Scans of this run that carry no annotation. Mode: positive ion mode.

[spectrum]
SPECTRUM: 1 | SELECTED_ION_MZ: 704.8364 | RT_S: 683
|mz|height (%)|
|:-:|:-:|
|117.0964|72|
|175.1378|59|
|186.1282|34|
|233.1792|43|
|371.2435|33|
|380.2506|49|
|389.2545|78|
|409.2707|75|
|409.7719|30|
|438.2922|93|
|438.7910|45|
|447.2958|100|
|467.3120|81|
|467.8131|36|
|496.3336|81|
|496.8343|35|
|505.3367|90|
|525.3546|66|
|525.8571|33|
|554.3750|41|
|563.3796|74|
|621.4198|85|
|622.4232|31|
|679.4606|100|
|680.4647|32|
|701.4823|33|
|701.8160|47|
|702.1519|32|

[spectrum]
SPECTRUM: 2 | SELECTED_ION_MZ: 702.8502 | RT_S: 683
|mz|height (%)|
|:-:|:-:|
|117.0966|59|
|175.1374|53|
|186.1291|39|
|233.1781|38|
|313.2013|34|
|371.2446|38|
|380.2492|72|
|389.2541|71|
|409.2711|92|
|409.7721|42|
|438.2912|94|
|438.7912|42|
|447.2955|94|
|467.3124|96|
|467.8138|45|
|496.3330|88|
|496.8340|51|
|505.3373|88|
|525.3557|62|
|525.8555|37|
|554.3752|43|
|563.3784|72|
|621.4197|77|
|679.4637|100|
|680.4629|37|
|699.9690|36|
|700.2179|54|
|700.4709|50|

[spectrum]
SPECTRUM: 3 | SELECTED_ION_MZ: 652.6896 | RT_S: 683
|mz|height (%)|
|:-:|:-:|
|117.0969|3|
|133.0909|6|
|380.7539|2|
|389.2421|2|
|402.2636|2|
|409.2735|2|
|410.2629|2|
|424.2744|3|
|431.2787|4|
|439.2830|2|
|446.2900|3|
|453.2964|3|
|467.3121|3|
|475.3116|3|
|482.3082|3|
|489.8253|3|
|496.3402|3|
|505.3253|3|
|511.3361|3|
|518.3447|2|
|525.3491|5|
|526.3498|3|
|540.3549|3|
|584.3863|3|
|621.4125|3|
|635.4207|2|
|650.4316|2|
|652.6886|100|

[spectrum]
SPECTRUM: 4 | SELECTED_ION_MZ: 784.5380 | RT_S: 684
|mz|height (%)|
|:-:|:-:|
|117.0962|5|
|175.1392|3|
|233.1805|3|
|380.2490|3|
|381.2407|2|
|389.2548|3|
|409.2654|4|
|410.2594|3|
|438.2925|4|
|439.2785|3|
|447.2972|4|
|449.2745|2|
|467.3109|4|
|468.3023|3|
|468.8008|3|
|496.3275|3|
|497.3199|4|
|505.3365|3|
|526.3453|4|
|555.3688|3|
|563.3798|3|
|584.3878|3|
|621.4185|3|
|623.3997|2|
|679.4635|4|
|737.5068|3|
|739.4846|3|
|784.5380|100|

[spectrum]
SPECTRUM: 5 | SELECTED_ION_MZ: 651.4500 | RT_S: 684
|mz|height (%)|
|:-:|:-:|
|115.0802|30|
|117.0955|32|
|374.2344|31|
|389.2504|35|
|395.2549|38|
|396.2534|35|
|447.2852|30|
|467.3121|42|
|482.3185|32|
|497.3257|30|
|504.3314|30|
|505.3317|31|
|511.3343|55|
|519.3355|33|
|525.3486|30|
|526.3423|32|
|527.3364|31|
|533.3544|40|
|563.3643|38|
|569.3825|35|
|584.3915|34|
|647.9440|36|
|648.4403|100|
|648.7069|43|
|648.7684|32|
|649.1804|58|
|649.4326|38|
|649.9422|32|

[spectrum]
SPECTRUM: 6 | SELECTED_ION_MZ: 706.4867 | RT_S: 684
|mz|height (%)|
|:-:|:-:|
|117.0961|4|
|175.1374|3|
|186.1286|3|
|351.2277|3|
|371.2442|2|
|380.2495|5|
|389.2536|6|
|409.2708|7|
|409.7713|3|
|438.2911|7|
|438.7921|4|
|447.2951|8|
|448.2982|2|
|467.3105|8|
|467.8135|4|
|496.3318|6|
|496.8342|4|
|505.3369|6|
|525.3550|5|
|525.8562|3|
|554.3739|4|
|554.8759|2|
|563.3777|6|
|583.3934|2|
|621.4183|6|
|679.4625|8|
|680.4650|3|
|706.4869|100|

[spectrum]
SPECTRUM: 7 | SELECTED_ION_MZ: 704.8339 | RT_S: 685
|mz|height (%)|
|:-:|:-:|
|117.0963|66|
|157.1259|30|
|175.1370|48|
|186.1285|37|
|233.1789|32|
|313.2014|28|
|351.2274|34|
|371.2434|31|
|380.2483|61|
|380.7499|27|
|389.2531|79|
|409.2696|77|
|409.7722|40|
|438.2904|96|
|438.7911|42|
|447.2945|98|
|467.3119|85|
|467.8132|41|
|496.3314|89|
|496.8342|46|
|505.3350|100|
|525.3531|63|
|525.8546|39|
|554.3727|40|
|563.3777|86|
|621.4185|89|
|679.4611|96|
|680.4636|33|

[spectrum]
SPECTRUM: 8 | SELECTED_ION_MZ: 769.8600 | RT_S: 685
|mz|height (%)|
|:-:|:-:|
|99.0860|3|
|117.0967|4|
|157.1088|3|
|175.1367|3|
|388.2454|3|
|389.2533|3|
|409.2737|3|
|417.2692|3|
|438.2897|3|
|446.2877|4|
|447.2951|4|
|460.3017|3|
|463.2946|3|
|467.3100|3|
|475.3090|4|
|504.3300|4|
|505.3334|4|
|533.3513|4|
|562.3677|3|
|563.3753|3|
|620.4116|3|
|679.4597|4|
|720.8267|3|
|721.1624|3|
|721.5014|3|
|737.5030|3|
|753.4955|3|
|769.8611|100|

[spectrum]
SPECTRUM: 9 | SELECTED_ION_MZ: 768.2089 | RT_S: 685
|mz|height (%)|
|:-:|:-:|
|99.0861|49|
|117.0966|81|
|157.1257|71|
|175.1371|79|
|371.2437|46|
|388.2440|63|
|405.2467|49|
|409.2690|58|
|417.2645|50|
|446.2870|76|
|447.2930|59|
|467.3116|70|
|475.3096|67|
|496.3351|53|
|504.3285|66|
|505.3323|100|
|533.3465|46|
|563.3726|58|
|621.4214|80|
|637.4166|55|
|679.4604|57|
|720.8298|72|
|721.1631|74|
|721.4977|60|
|737.5036|80|
|753.4949|61|
|765.1870|77|
|765.5253|71|

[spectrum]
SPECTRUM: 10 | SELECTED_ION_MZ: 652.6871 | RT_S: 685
|mz|height (%)|
|:-:|:-:|
|117.0964|4|
|157.1253|3|
|216.9266|3|
|233.1778|4|
|351.2290|4|
|389.2450|3|
|402.2572|5|
|417.2680|4|
|424.2764|3|
|431.2838|4|
|438.2880|4|
|438.7904|3|
|447.2829|3|
|460.3055|4|
|467.3121|5|
|469.2895|3|
|482.3107|3|
|496.3300|6|
|504.3254|3|
|525.3526|4|
|526.3521|3|
|533.3405|4|
|554.3760|4|
|569.3806|3|
|583.3914|4|
|649.4389|4|
|650.4294|4|
|652.6862|100|

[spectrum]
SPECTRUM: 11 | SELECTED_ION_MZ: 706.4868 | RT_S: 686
|mz|height (%)|
|:-:|:-:|
|117.0961|5|
|175.1368|3|
|186.1283|2|
|313.2022|3|
|351.2283|3|
|371.2436|2|
|380.2495|4|
|389.2541|5|
|409.2700|7|
|409.7722|3|
|438.2906|7|
|438.7932|4|
|447.2946|7|
|467.3116|7|
|467.8127|4|
|496.3329|6|
|496.8339|3|
|505.3352|5|
|525.3526|5|
|525.8547|3|
|554.3740|3|
|554.8742|2|
|563.3773|5|
|583.3967|2|
|621.4196|6|
|679.4600|7|
|680.4667|2|
|706.4871|100|

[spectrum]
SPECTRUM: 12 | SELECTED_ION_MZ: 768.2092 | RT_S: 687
|mz|height (%)|
|:-:|:-:|
|99.0861|41|
|115.0810|40|
|117.0962|100|
|157.1274|41|
|175.1386|64|
|186.1295|41|
|380.2520|40|
|388.2456|43|
|389.2525|51|
|405.2487|50|
|409.2687|47|
|417.2708|42|
|438.2908|64|
|446.2889|59|
|447.2966|57|
|463.2893|48|
|467.3097|71|
|475.3084|47|
|496.3342|53|
|504.3294|69|
|505.3380|46|
|533.3491|45|
|563.3749|50|
|621.4185|56|
|679.4611|63|
|720.8289|44|
|737.5018|47|
|753.5025|47|

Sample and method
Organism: Mus musculus
Mass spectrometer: impact
Time: day 10 post-infection
Treatment: uninfected control
Latitude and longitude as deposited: 32.84 N, 117.26 W
Infection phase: post
Material: feces
Extract: 50% methanol
Method: LC-MS C18 positive ESI, maXis Impact
Health: healthy
Tags: Chagas, fecal, Trypanosoma cruzi
